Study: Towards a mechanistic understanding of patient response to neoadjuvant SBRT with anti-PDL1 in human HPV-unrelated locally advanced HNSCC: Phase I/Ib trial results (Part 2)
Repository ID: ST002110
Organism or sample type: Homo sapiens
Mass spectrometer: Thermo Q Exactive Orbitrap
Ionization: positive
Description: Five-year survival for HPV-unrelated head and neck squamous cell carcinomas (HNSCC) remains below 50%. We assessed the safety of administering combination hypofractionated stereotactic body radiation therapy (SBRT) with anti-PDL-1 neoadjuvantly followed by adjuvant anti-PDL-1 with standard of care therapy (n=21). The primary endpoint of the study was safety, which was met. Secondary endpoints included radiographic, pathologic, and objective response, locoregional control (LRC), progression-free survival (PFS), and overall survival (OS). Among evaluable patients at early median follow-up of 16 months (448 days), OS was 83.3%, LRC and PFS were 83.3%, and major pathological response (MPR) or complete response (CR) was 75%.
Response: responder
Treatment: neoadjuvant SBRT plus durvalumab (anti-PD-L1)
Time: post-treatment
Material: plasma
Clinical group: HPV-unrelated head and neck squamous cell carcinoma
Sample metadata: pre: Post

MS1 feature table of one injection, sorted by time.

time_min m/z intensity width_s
0.70 239.149 1.5e5 3
0.70 387.970 1.3e5 7
0.70 173.078 1.2e5 2
0.70 211.069 1.1e5 2
0.70 195.123 1.1e5 3
0.70 273.047 9.3e4 3
0.70 548.054 8.6e4 2
0.70 296.090 7.2e4 1
0.70 175.955 3.8e5 2
0.70 405.946 3.2e5 2
0.70 383.964 3.0e5 5
0.70 185.128 2.4e5 4
0.70 158.922 2.4e5 2
0.70 261.131 2.1e5 3
0.70 90.507 2.1e5 5
0.70 181.072 1.9e5 4
0.70 246.169 1.8e5 4
0.70 157.989 1.8e5 1
0.70 243.053 1.7e5 2
0.70 447.932 1.7e5 1
0.70 438.984 1.4e5 2
0.70 97.991 1.3e5 8
0.70 159.092 1.3e5 2
0.70 154.990 1.3e5 1
0.70 213.147 1.2e5 3
0.70 704.045 1.1e5 3
0.70 265.023 1.1e5 4
0.70 102.535 7.6e4 7
0.70 184.073 7.3e4 2
0.71 94.045 3.1e5 8
0.71 393.979 2.5e5 1
0.71 180.087 1.9e5 4
0.71 570.036 1.8e5 2
0.71 222.888 1.7e5 1
0.71 122.547 1.3e5 4
0.71 365.995 1.2e5 7
0.71 111.039 2.7e5 9
0.71 404.970 6.0e4 2
0.72 511.107 5.4e4 2
0.73 339.037 2.6e5 7
0.73 210.127 1.5e5 10
0.73 921.241 1.1e5 2
0.73 685.071 9.0e4 4
0.73 75.080 8.3e4 3
0.73 140.011 3.6e5 5
0.73 682.064 2.5e5 6
0.73 175.031 1.4e5 8
0.73 75.947 1.3e5 6
0.73 943.224 1.2e5 2
0.73 386.972 8.7e4 5
0.73 647.127 7.6e4 1
0.73 720.019 7.6e4 3
0.73 974.153 7.3e4 5
0.73 104.053 7.1e4 2
0.73 103.058 4.6e4 3
0.74 146.044 1.6e5 10
0.74 124.036 1.2e5 4
0.74 915.233 6.4e4 4
0.74 113.060 5.6e4 4
0.74 333.059 8.6e4 4
0.74 144.138 4.4e4 3
0.75 97.076 1.6e5 12
0.75 156.984 1.5e5 5
0.75 351.020 1.4e5 4
0.75 713.066 1.3e5 2
0.75 112.519 9.8e4 5
0.75 198.010 9.1e4 5
0.75 696.058 9.1e4 5
0.75 718.022 8.1e4 2
0.75 183.996 7.6e4 4
0.75 408.972 6.9e4 5
0.75 181.999 6.5e4 4
0.75 168.960 6.1e4 4
0.75 218.984 9.3e4 6
0.75 715.063 8.7e4 2
0.75 181.049 5.6e4 2
0.75 651.089 4.5e4 2
0.76 379.991 2.3e5 6
0.76 353.026 2.0e5 4
0.76 405.964 1.7e5 6
0.76 372.993 1.7e5 7
0.76 417.962 1.5e5 5
0.76 465.968 1.3e5 5
0.76 419.959 9.7e4 5
0.76 363.997 9.4e4 7
0.76 158.981 8.3e4 4
0.76 75.044 8.2e4 5
0.76 676.075 8.1e4 8
0.76 758.059 7.3e4 6
0.76 429.022 7.0e4 6
0.76 406.976 6.5e4 5
0.76 140.991 6.1e4 5
0.76 196.091 5.0e4 60
0.76 660.082 3.9e5 9
0.76 674.076 3.5e5 8
0.76 302.019 2.9e5 33
0.76 664.088 2.9e5 8
0.76 88.039 2.7e5 11
0.76 191.102 2.6e5 8
0.76 386.990 2.3e5 5
0.76 952.172 2.1e5 7
0.76 139.018 2.0e5 4
0.76 392.982 1.9e5 6
0.76 663.090 1.7e5 6
0.76 299.104 1.7e5 9
0.76 324.001 1.4e5 8
0.76 343.015 1.2e5 7
0.76 171.100 1.2e5 7
0.76 686.070 1.1e5 7
0.76 238.952 9.9e4 27
0.76 349.008 8.7e4 3
0.76 166.026 8.6e4 3
0.76 676.052 8.2e4 6
0.76 956.178 7.6e4 5
0.76 129.102 7.4e4 29
0.76 376.994 6.9e4 5
0.76 219.976 6.7e4 5
0.76 468.977 6.4e4 3
0.76 388.986 6.2e4 4
0.76 182.022 6.2e4 14
0.76 158.037 5.3e4 4
0.77 877.279 1.9e5 5
0.77 203.103 1.5e5 13
0.77 899.259 1.2e5 2
0.77 186.539 1.1e5 7
0.77 112.520 9.7e4 5
0.77 680.061 7.2e4 6
0.77 283.262 6.4e4 61
0.77 668.084 6.0e4 3
0.77 208.039 5.2e4 3
0.78 132.035 6.1e4 5
0.78 415.032 5.8e4 5
0.78 113.107 5.3e4 4
0.78 192.050 9.5e4 10
0.78 631.128 6.7e4 6
0.78 162.034 3.8e4 5
0.79 143.081 3.7e5 16
0.79 86.060 3.0e5 2
0.79 384.994 2.9e5 6
0.79 385.991 2.9e5 12
0.79 236.957 2.5e5 22
0.79 133.032 2.4e5 2
0.79 108.023 2.0e5 3
0.79 177.087 1.7e5 23
0.79 217.979 1.7e5 7
0.79 123.055 1.6e5 9
0.79 661.086 1.4e5 8
0.79 665.088 1.3e5 6
0.79 124.956 1.3e5 8
0.79 369.041 1.2e5 11
0.79 120.025 9.7e4 6
0.79 107.518 8.5e4 9
0.79 214.988 7.8e4 13
0.79 332.048 7.6e4 7
0.79 675.078 7.4e4 9
0.79 736.076 7.4e4 7
0.79 90.977 5.4e4 3
0.79 404.970 5.3e4 2
0.79 133.993 4.8e4 4
0.79 140.068 4.2e4 3
0.79 210.009 2.5e5 8
0.79 168.983 2.3e5 13
0.79 355.011 2.0e5 15
0.79 113.071 1.9e5 64
0.79 609.146 1.8e5 6
0.79 122.547 1.5e5 2
0.79 130.988 1.3e5 8
0.79 135.003 1.3e5 3
0.79 99.092 1.3e5 7
0.79 145.097 1.0e5 16
0.79 387.990 9.3e4 10
0.79 334.082 8.4e4 3
0.79 94.546 6.5e4 3
0.79 171.006 6.3e4 10
0.79 153.993 5.6e4 5
0.79 95.044 4.5e4 3
0.79 121.023 4.4e4 6
0.79 199.169 4.2e4 12
0.79 111.092 4.2e4 3
0.79 196.029 3.7e4 5
0.80 117.102 3.3e5 6
0.80 155.003 1.0e5 6
0.80 132.983 8.4e4 7
0.80 312.020 4.7e4 6
0.81 930.190 3.8e5 7
0.81 86.060 2.7e5 2
0.81 646.102 1.2e5 8
0.81 933.198 8.1e4 6
0.81 123.532 6.1e4 3
0.81 297.107 5.1e4 3
0.81 237.097 5.1e4 4
0.81 878.281 4.6e4 5
0.81 115.087 1.3e5 5
0.81 634.104 1.1e5 7
0.81 934.197 1.0e5 6
0.81 357.008 9.9e4 7
0.81 89.079 3.6e4 3
0.82 106.086 1.4e5 3
0.82 90.091 7.3e4 3
0.82 120.102 6.3e4 21
0.82 234.133 3.6e4 3
0.82 175.012 2.3e5 17
0.82 70.065 1.0e5 8
0.82 107.019 9.3e4 7
0.82 140.082 5.7e4 4
0.82 921.196 4.1e4 3
0.82 199.029 3.9e4 3
0.83 106.520 1.7e5 10
0.83 134.039 1.7e5 7
0.83 96.515 9.0e4 9
0.83 72.044 7.0e4 5
0.83 356.009 1.5e5 13
0.83 636.104 8.6e4 8
0.83 446.993 7.6e4 5
0.83 175.985 5.8e4 4
0.83 252.943 5.6e4 10
0.83 935.197 5.1e4 5
0.83 109.101 4.8e4 59
0.83 649.100 4.6e4 5
0.83 199.180 3.9e4 5
0.84 354.011 3.3e5 16
0.84 443.986 2.4e5 14
0.84 629.105 1.8e5 6
0.84 130.978 1.2e5 9
0.84 172.004 9.1e4 11
0.84 696.018 8.2e4 9
0.84 694.019 8.1e4 13
0.84 699.021 7.0e4 10
0.84 651.089 4.7e4 3
0.84 301.141 4.1e4 4
0.84 176.010 1.0e5 5
0.84 129.980 8.1e4 8
0.84 310.022 8.1e4 11
0.84 137.964 4.2e4 29
0.85 116.107 1.9e5 8
0.85 180.159 1.4e5 57
0.85 89.071 9.9e4 10
0.85 134.118 9.8e4 6
0.85 176.983 8.9e4 6
0.85 447.991 8.7e4 12
0.85 182.014 6.7e4 8
0.85 434.991 6.2e4 20
0.85 406.030 5.9e4 3
0.85 98.096 5.5e4 26
0.85 345.018 5.5e4 24
0.85 187.126 5.1e4 16
0.85 96.044 3.8e4 2
0.86 131.081 3.2e5 20
0.86 86.060 2.5e5 55
0.86 87.055 6.8e4 44
0.86 127.979 6.8e4 9
0.86 220.051 5.6e4 25
0.86 127.964 5.5e4 4
0.86 227.200 4.6e4 4
0.86 92.071 4.5e4 25
0.86 145.990 3.3e4 3
0.86 174.012 3.0e4 4
0.86 695.017 1.5e5 16
0.86 117.980 5.1e4 52
0.86 143.930 3.8e4 4
0.86 185.154 3.5e4 11
0.86 126.055 3.4e4 4
0.87 100.039 7.2e4 51
0.87 131.985 7.0e4 7
0.87 79.018 6.0e4 37
0.87 179.093 4.5e4 5
0.87 132.048 3.5e4 8
0.87 133.032 2.0e5 2
0.87 229.012 1.9e5 3
0.87 229.154 1.7e5 2
0.87 148.097 1.3e5 3
0.87 193.034 1.2e5 4
0.87 129.018 6.7e4 5
0.87 148.988 6.6e4 6
0.87 175.024 6.6e4 4
0.87 289.981 6.0e4 15
0.87 202.029 5.9e4 3
0.87 139.050 5.0e4 2
0.87 214.946 4.7e4 3
0.87 538.036 4.2e4 3
0.88 147.044 1.3e5 2
0.88 192.069 1.2e5 2
0.88 187.985 8.8e4 4
0.88 205.028 8.3e4 1
0.88 231.007 6.5e4 4
0.88 119.049 6.1e4 6
0.88 174.034 6.0e4 3
0.88 290.977 5.8e4 8
0.88 162.076 5.1e4 5
0.88 187.096 4.8e4 10
0.88 269.211 3.2e4 3
0.88 123.044 1.7e5 7
0.89 169.097 8.1e4 5
0.89 188.070 4.4e4 4
0.89 122.060 3.7e4 4
0.89 127.075 5.8e4 10
0.89 128.118 3.8e4 4
0.90 69.070 3.4e4 4
0.91 348.013 1.6e5 24
0.91 115.075 6.8e4 45
0.91 213.941 5.0e4 20
0.91 102.508 3.9e4 4
0.91 139.112 3.8e4 4
0.91 87.080 3.5e4 3
0.91 185.988 7.9e4 8
0.91 354.284 3.7e4 1
0.91 88.004 3.5e4 8
0.92 127.123 6.7e4 22
0.92 493.965 6.4e4 17
0.92 69.994 3.1e4 3
0.92 160.133 6.1e4 16
0.92 101.011 5.6e4 7
0.93 158.081 4.7e4 53
0.93 390.988 4.0e4 4
0.93 214.003 9.0e4 13
0.93 141.091 7.7e4 65
0.93 338.016 5.7e4 31
0.93 355.043 4.7e4 38
0.93 127.039 4.0e4 7
0.93 133.097 4.0e4 5
0.93 228.232 3.5e4 48
0.93 205.097 3.5e4 6
0.93 273.931 3.4e4 2
0.93 195.088 3.1e4 4
0.94 172.977 3.5e5 15
0.94 363.036 2.6e5 18
0.94 355.024 1.3e5 19
0.94 150.027 1.0e5 28
0.94 141.102 7.1e4 19
0.94 255.232 6.8e4 13
0.94 406.030 6.5e4 4
0.94 128.071 5.8e4 20
0.94 691.011 5.2e4 17
0.94 417.962 5.1e4 3
0.94 99.080 4.7e4 6
0.94 130.123 4.6e4 27
0.94 199.180 4.2e4 7
0.94 101.096 4.2e4 17
0.94 154.050 3.8e4 3
0.94 716.022 3.7e4 4
0.94 176.128 3.6e4 3
0.94 190.987 3.6e4 9
0.94 520.956 3.4e4 2
0.94 237.954 2.1e5 30
0.94 236.074 1.1e5 54
0.94 708.038 6.5e4 14
0.94 247.143 6.3e4 7
0.94 492.967 5.9e4 21
0.94 122.547 5.5e4 3
0.94 116.524 4.2e4 5
0.94 227.200 3.6e4 6
0.94 140.011 3.0e4 4
0.95 108.517 3.2e5 53
0.95 101.011 5.9e4 12
0.95 174.012 5.0e4 10
0.95 139.112 3.7e4 3
0.95 166.058 3.0e4 3
0.96 241.216 3.2e4 4
0.96 179.092 2.9e4 4
0.97 73.065 3.9e4 12
0.97 127.075 5.7e4 8
0.97 358.996 4.9e4 26
0.97 196.928 3.8e4 4
0.97 127.087 2.7e4 2
0.99 87.100 1.3e5 11
0.99 235.169 2.9e4 4
0.99 133.069 2.5e4 2
1.00 244.997 4.3e4 7
1.00 69.070 2.8e4 4
1.00 158.154 6.4e4 18
1.00 124.097 4.0e4 6
1.00 223.096 3.6e4 6
1.00 483.981 3.3e4 4
1.00 125.060 3.0e4 4
1.01 175.511 2.1e5 20
1.01 477.104 6.2e4 11
1.01 83.085 4.7e4 19
1.01 196.045 4.0e4 7
1.01 159.084 3.6e4 8
1.01 83.068 7.2e4 22
1.01 138.980 5.0e4 43
1.01 354.284 4.1e4 21
1.01 122.060 3.7e4 4
1.01 201.976 3.2e4 3
1.01 153.938 3.1e4 2
1.01 250.941 3.0e4 2
1.01 307.082 2.8e4 3
1.02 155.070 3.5e4 7
1.03 373.016 8.5e4 24
1.03 85.065 6.7e4 57
1.03 234.027 3.4e4 5
1.03 276.144 5.2e4 2
1.03 176.128 3.7e4 5
1.03 139.087 3.3e4 3
1.04 716.022 3.8e4 4
1.04 97.040 3.8e4 11
1.04 490.958 3.4e4 9
1.04 185.115 3.3e4 4
1.04 213.185 3.2e4 3
1.04 332.916 3.0e4 4
